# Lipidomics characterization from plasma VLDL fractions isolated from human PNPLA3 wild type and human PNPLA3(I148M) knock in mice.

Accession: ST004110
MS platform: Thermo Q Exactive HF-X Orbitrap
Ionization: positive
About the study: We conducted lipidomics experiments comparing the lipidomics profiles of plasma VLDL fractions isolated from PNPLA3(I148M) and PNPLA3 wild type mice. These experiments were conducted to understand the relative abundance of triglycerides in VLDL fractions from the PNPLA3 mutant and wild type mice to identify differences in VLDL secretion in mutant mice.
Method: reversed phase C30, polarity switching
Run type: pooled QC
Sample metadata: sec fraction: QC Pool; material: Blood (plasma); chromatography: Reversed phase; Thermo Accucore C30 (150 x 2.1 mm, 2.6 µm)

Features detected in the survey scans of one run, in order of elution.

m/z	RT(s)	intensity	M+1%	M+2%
551.241	1252	1.7e5	-	-
939.811	1252	6.8e5	-	-
575.503	1252	6.7e5	45	-
1029.882	1252	6.4e5	67	-
928.798	1252	5.9e5	78	-
927.809	1252	4.6e5	-	-
855.743	1252	3.8e5	-	-
991.769	1252	3.2e5	-	-
227.100	1252	2.8e5	-	-
571.461	1252	2.8e5	-	-
920.769	1252	2.6e5	-	-
965.828	1252	2.1e5	-	-
469.393	1252	2.0e5	-	-
858.755	1253	3.1e5	-	-
353.155	1253	2.8e5	-	-
272.155	1253	2.4e5	-	-
269.161	1253	2.3e5	-	-
497.425	1253	2.2e5	-	-
231.135	1253	2.0e5	-	-
746.660	1253	2.0e5	-	-
420.332	1253	1.9e5	-	-
321.264	1254	2.0e5	-	-
937.803	1254	1.8e5	-	-
953.758	1255	1.1e6	68	-
1019.840	1255	8.0e5	69	32
453.398	1255	1.9e5	-	-
661.662	1255	1.8e5	-	-
619.596	1255	1.8e5	-	-
276.119	1255	1.8e5	-	-
255.218	1256	1.8e5	-	-
705.585	1257	3.0e5	-	-
294.155	1257	1.8e5	-	-
700.633	1258	7.0e5	-	-
943.719	1258	3.7e5	83	-
230.691	1258	2.6e5	-	-
230.699	1258	2.1e5	-	-
230.942	1258	1.7e5	-	-
815.783	1259	3.7e5	-	-
808.740	1259	3.1e5	49	-
289.162	1259	2.6e5	-	-
637.624	1259	1.9e5	-	-
244.140	1259	1.8e5	-	-
229.166	1259	2.8e5	-	-
979.772	1259	2.3e5	-	-
714.604	1259	2.0e5	-	-
372.280	1259	1.8e5	-	-
901.726	1260	9.3e5	57	-
968.811	1260	4.4e5	-	-
967.808	1260	4.1e5	-	-
891.741	1260	3.5e5	67	-
376.319	1260	2.9e5	-	-
413.266	1260	2.7e5	-	-
239.080	1260	1.8e5	-	-
329.193	1260	1.7e5	-	-
865.726	1261	7.1e5	65	-
851.678	1261	6.7e5	62	-
931.808	1261	3.8e5	59	-
374.303	1261	2.5e5	-	-
760.667	1261	2.3e5	-	-
739.574	1261	2.2e5	-	-
310.235	1262	3.8e5	-	-
839.711	1262	2.8e5	-	-
685.436	1262	2.7e5	-	-
339.139	1262	2.7e5	-	-
226.099	1262	2.3e5	-	-
207.085	1262	2.3e5	-	-
313.162	1262	2.2e5	-	-
443.183	1262	2.1e5	-	-
313.996	1262	2.1e5	-	-
299.110	1262	2.1e5	-	-
213.110	1262	2.1e5	-	-
266.196	1262	1.8e5	-	-
219.086	1262	1.8e5	-	-
369.351	1263	4.7e5	28	-
955.768	1264	2.6e5	-	-
930.760	1265	9.0e5	-	-
243.181	1265	1.7e5	-	-
995.839	1266	8.1e5	86	35
496.384	1266	1.8e5	-	-
919.716	1267	3.5e5	-	-
931.763	1267	3.4e5	-	-
748.525	1267	2.5e5	-	-
224.692	1268	2.3e5	-	-
243.156	1268	1.7e5	-	-
877.726	1269	4.5e5	-	-
213.160	1269	4.4e5	-	-
246.120	1269	3.0e5	-	-
584.473	1269	2.5e5	-	-
255.075	1269	2.0e5	-	-
751.518	1270	6.3e5	-	-
882.825	1270	6.2e5	-	-
884.837	1270	4.7e5	-	-
987.912	1270	4.0e5	-	-
364.305	1270	3.1e5	-	-
686.658	1270	3.1e5	-	-
248.135	1270	2.9e5	-	-
512.301	1270	2.9e5	-	-
248.045	1270	2.8e5	-	-
210.099	1270	2.6e5	-	-
714.603	1270	2.6e5	-	-
510.404	1270	2.6e5	-	-
237.134	1270	2.5e5	-	-
679.635	1270	2.5e5	-	-
265.239	1270	2.2e5	-	-
833.747	1271	1.1e6	-	-
871.845	1271	1.0e6	-	-
207.702	1271	9.2e5	-	-
899.831	1271	8.0e5	-	-
229.155	1271	5.2e5	-	-
968.884	1271	4.1e5	-	-
280.097	1271	3.6e5	-	-
437.360	1271	3.5e5	-	-
227.187	1271	3.0e5	-	-
940.833	1271	2.9e5	-	-
647.627	1271	2.4e5	-	-
217.120	1271	2.1e5	-	-
827.786	1272	5.5e5	-	-
936.802	1272	4.7e5	-	-
232.112	1272	4.3e5	-	-
297.122	1272	4.0e5	-	-
319.284	1272	3.6e5	-	-
855.729	1272	3.0e5	-	-
425.366	1272	2.5e5	-	-
265.132	1272	2.2e5	-	-
297.167	1272	1.9e5	-	-
976.832	1273	6.7e5	62	-
921.730	1273	4.4e5	81	-
452.358	1273	2.0e5	-	-
225.202	1274	7.4e5	-	-
225.446	1274	5.7e5	-	-
225.453	1274	3.6e5	-	-
827.711	1274	3.4e5	-	-
363.310	1274	3.4e5	-	-
225.195	1275	9.8e5	-	-
290.269	1275	6.1e5	-	-
683.657	1275	5.7e5	-	-
224.862	1275	5.5e5	-	-
893.792	1275	4.2e5	-	-
203.139	1275	4.0e5	-	-
913.805	1275	3.2e5	-	-
976.846	1275	2.8e5	-	-
240.171	1275	2.6e5	-	-
207.149	1275	2.6e5	-	-
408.332	1275	2.6e5	-	-
454.374	1276	1.0e6	-	-
577.518	1276	9.4e5	47	-
916.834	1276	9.3e5	-	-
1031.899	1276	8.3e5	-	-
452.395	1276	7.7e5	-	-
942.832	1276	7.2e5	88	-
941.832	1276	5.8e5	-	-
915.818	1276	5.7e5	-	-
797.742	1276	5.6e5	-	-
257.124	1276	4.9e5	-	-
963.907	1276	4.2e5	-	-
244.166	1276	3.7e5	-	-
748.525	1276	3.5e5	-	-
301.489	1276	2.5e5	-	-
796.740	1277	6.2e5	-	-
227.114	1278	8.5e5	-	-
994.787	1278	3.1e5	-	-
212.439	1278	2.4e5	-	-
323.145	1278	2.1e5	-	-
785.671	1279	5.3e5	70	-
212.194	1279	4.5e5	-	-
212.188	1279	3.8e5	-	-
891.815	1279	3.0e5	-	-
997.854	1279	5.6e5	62	-
931.772	1279	5.2e5	-	-
225.207	1279	2.4e5	-	-
457.277	1279	2.3e5	-	-
255.218	1279	2.3e5	-	-
205.075	1279	2.3e5	-	-
261.196	1279	1.9e5	-	-
869.699	1280	2.6e5	-	-
227.070	1280	2.2e5	-	-
233.079	1280	2.1e5	-	-
645.666	1280	1.8e5	-	-
561.572	1280	1.8e5	-	-
752.521	1281	3.1e5	-	-
213.110	1281	3.0e5	-	-
214.217	1281	2.5e5	-	-
365.136	1281	2.3e5	-	-
373.183	1281	1.9e5	-	-
249.155	1281	1.8e5	-	-
912.802	1282	4.5e5	-	-
399.308	1282	3.5e5	-	-
337.104	1282	3.0e5	-	-
872.770	1282	2.2e5	-	-
272.155	1282	1.8e5	-	-
976.834	1283	7.5e5	72	-
250.178	1283	6.1e5	-	-
215.126	1283	2.3e5	-	-
746.660	1283	2.2e5	-	-
759.674	1283	2.1e5	-	-
921.732	1283	2.0e5	-	-
327.178	1283	1.7e5	-	-
369.351	1284	4.4e5	-	-
867.742	1286	3.8e5	66	-
367.336	1286	1.7e5	-	-
933.825	1287	1.9e5	-	-
955.774	1288	3.6e5	67	-
413.266	1288	3.5e5	-	-
841.726	1288	2.4e5	-	-
914.818	1288	9.4e5	70	-
408.309	1288	7.2e5	-	-
931.773	1288	6.2e5	57	-
679.575	1288	3.8e5	-	-
376.319	1288	3.6e5	-	-
517.257	1288	2.8e5	-	-
685.436	1288	2.8e5	44	-
344.176	1288	2.5e5	-	-
299.110	1288	2.5e5	-	-
938.817	1288	2.4e5	-	-
443.334	1288	2.4e5	-	-
760.668	1288	2.4e5	-	-
406.329	1288	2.3e5	-	-
989.863	1288	2.2e5	-	-
415.303	1288	2.2e5	-	-
551.241	1288	2.0e5	-	-
998.859	1288	2.0e5	-	-
893.758	1289	3.2e5	88	-
617.635	1289	2.5e5	-	-
929.758	1289	2.3e5	86	-
810.755	1291	5.6e5	57	-
953.836	1293	7.1e5	-	-
350.267	1294	2.7e5	-	-
721.586	1295	6.2e5	-	-
942.849	1295	5.9e5	75	-
393.333	1295	4.1e5	-	-
207.085	1295	2.7e5	-	-
709.614	1295	2.5e5	-	-
858.792	1295	2.3e5	-	-
243.156	1295	2.3e5	-	-
680.578	1295	1.8e5	-	-
931.774	1296	4.8e5	-	-
923.746	1296	3.0e5	-	-
505.510	1296	2.0e5	-	-
265.132	1297	2.0e5	-	-
685.204	1297	1.8e5	-	-
225.699	1297	4.3e5	-	-
997.857	1297	4.0e5	56	-
916.830	1297	3.3e5	-	-
225.950	1297	3.1e5	-	-
225.706	1297	3.0e5	-	-
540.448	1297	2.5e5	-	-
276.119	1297	2.1e5	-	-
217.120	1297	1.9e5	-	-
359.167	1298	4.7e5	-	-
224.861	1298	4.5e5	-	-
774.692	1298	4.4e5	-	-
964.910	1298	3.2e5	-	-
995.802	1298	3.1e5	-	-
978.849	1298	3.0e5	-	-
958.843	1298	2.9e5	-	-
668.617	1298	2.6e5	-	-
225.957	1298	2.5e5	-	-
309.131	1298	2.3e5	-	-
219.145	1298	2.3e5	-	-
245.117	1298	2.0e5	-	-
270.143	1298	1.8e5	-	-
280.176	1298	1.8e5	-	-
496.385	1298	1.8e5	-	-
263.187	1298	1.7e5	-	-
329.157	1298	1.7e5	-	-
897.732	1299	1.0e6	51	36
919.846	1299	9.4e5	49	-
219.446	1299	8.8e5	-	-
932.828	1299	7.5e5	61	-
219.453	1299	6.8e5	-	-
918.847	1299	5.2e5	-	-
944.849	1299	4.9e5	-	-
364.342	1299	3.9e5	-	-
997.810	1299	3.7e5	-	-
1033.913	1299	3.5e5	70	-
917.832	1299	3.1e5	-	-
746.660	1299	2.7e5	-	-
246.120	1299	2.7e5	-	-
905.759	1299	2.5e5	-	-
212.159	1299	2.3e5	-	-
278.269	1299	2.2e5	-	-
438.228	1299	2.1e5	-	-
717.724	1299	2.0e5	-	-
308.243	1299	1.8e5	-	-
933.787	1300	6.4e5	43	-
999.870	1300	5.9e5	58	-
584.474	1300	2.4e5	-	-
212.698	1301	2.7e5	-	-
345.188	1301	2.5e5	-	-
288.130	1301	2.3e5	-	-
204.124	1301	2.0e5	-	-
212.949	1301	2.0e5	-	-
212.692	1302	3.3e5	-	-
212.943	1302	2.0e5	-	-
313.198	1302	1.9e5	-	-
309.153	1302	1.8e5	-	-
773.689	1303	7.9e5	-	-
377.326	1303	7.7e5	-	-
859.762	1303	2.1e5	-	-
219.086	1303	2.0e5	-	-
697.593	1304	4.6e5	56	-
747.524	1304	4.5e5	-	-
689.692	1304	2.5e5	-	-
533.541	1304	2.2e5	-	-
210.099	1304	1.9e5	-	-
408.368	1304	5.4e5	-	-
551.504	1304	4.0e5	-	-
243.211	1304	2.7e5	-	-
923.746	1304	2.6e5	-	-
785.657	1304	2.3e5	-	-
421.352	1304	2.2e5	-	-
271.176	1304	2.0e5	-	-
549.537	1304	1.9e5	-	-
884.802	1304	1.9e5	-	-
432.238	1304	1.7e5	-	-
240.108	1304	1.7e5	-	-
954.849	1305	8.4e5	77	32
829.726	1305	7.1e5	56	-
790.687	1305	5.5e5	-	-
895.809	1305	5.2e5	72	-
477.478	1305	1.8e5	-	-
725.688	1306	2.0e5	-	-
875.755	1306	1.9e5	-	-
207.149	1306	1.7e5	-	-
215.079	1310	3.1e5	-	-
760.666	1310	2.6e5	-	-
940.833	1310	2.2e5	-	-
228.146	1310	1.7e5	-	-
310.235	1311	3.6e5	-	-
392.314	1311	2.5e5	-	-
212.140	1311	2.0e5	-	-
457.277	1311	1.9e5	-	-
1007.865	1311	1.9e5	-	-
466.376	1311	1.7e5	-	-
895.773	1312	2.8e5	-	-
685.436	1312	2.7e5	-	-
675.658	1312	2.0e5	-	-
255.106	1313	8.2e5	-	-
227.100	1313	2.9e5	-	-
978.850	1313	2.7e5	85	-
215.126	1313	2.5e5	-	-
213.110	1313	2.1e5	-	-
914.817	1313	2.1e5	67	-
443.183	1313	2.0e5	-	-
283.224	1313	1.9e5	-	-
266.173	1313	1.7e5	-	-
374.303	1314	2.7e5	-	-
409.312	1314	2.0e5	-	-
344.176	1314	1.7e5	-	-
728.635	1315	7.6e5	40	-
383.367	1315	5.8e5	28	-
551.241	1315	1.9e5	-	-
664.603	1316	4.6e5	66	-
717.614	1316	1.9e5	-	-
313.996	1317	2.4e5	-	-
942.848	1317	1.8e5	-	-
916.833	1318	1.0e6	52	-
380.337	1318	8.6e5	-	-
424.363	1318	8.6e5	-	-
860.807	1318	7.6e5	69	-
1041.936	1318	2.6e5	-	-
321.264	1318	2.4e5	-	-
364.305	1318	2.1e5	-	-
423.345	1318	8.7e5	-	-
838.787	1318	8.3e5	58	-
666.659	1318	6.3e5	-	-
215.180	1318	5.6e5	-	-
700.607	1318	5.4e5	-	-
350.298	1318	4.4e5	-	-
952.834	1318	4.1e5	88	-
713.656	1318	3.9e5	-	-
386.378	1318	3.6e5	-	-
556.442	1318	3.5e5	-	-
645.666	1318	2.4e5	-	-
245.226	1318	2.4e5	-	-
332.149	1318	2.3e5	-	-
294.939	1318	2.3e5	-	-
371.315	1318	2.3e5	-	-
673.697	1318	2.1e5	-	-
666.604	1318	2.1e5	-	-
360.181	1318	2.0e5	-	-
371.102	1318	1.9e5	-	-
240.153	1318	1.8e5	-	-
453.398	1318	1.8e5	-	-
251.125	1318	1.8e5	-	-
257.226	1319	1.1e6	-	-
680.481	1319	8.7e5	44	-
287.273	1319	7.6e5	-	-
259.242	1319	7.3e5	-	-
219.211	1319	5.8e5	-	-
233.226	1319	5.7e5	-	-
203.179	1319	5.4e5	-	-
273.258	1319	5.1e5	-	-
247.242	1319	4.9e5	-	-
213.196	1319	4.8e5	-	-
711.548	1319	4.6e5	72	-
201.164	1319	4.2e5	-	-
271.227	1319	4.1e5	-	-
229.195	1319	3.7e5	-	-
319.284	1319	3.4e5	-	-
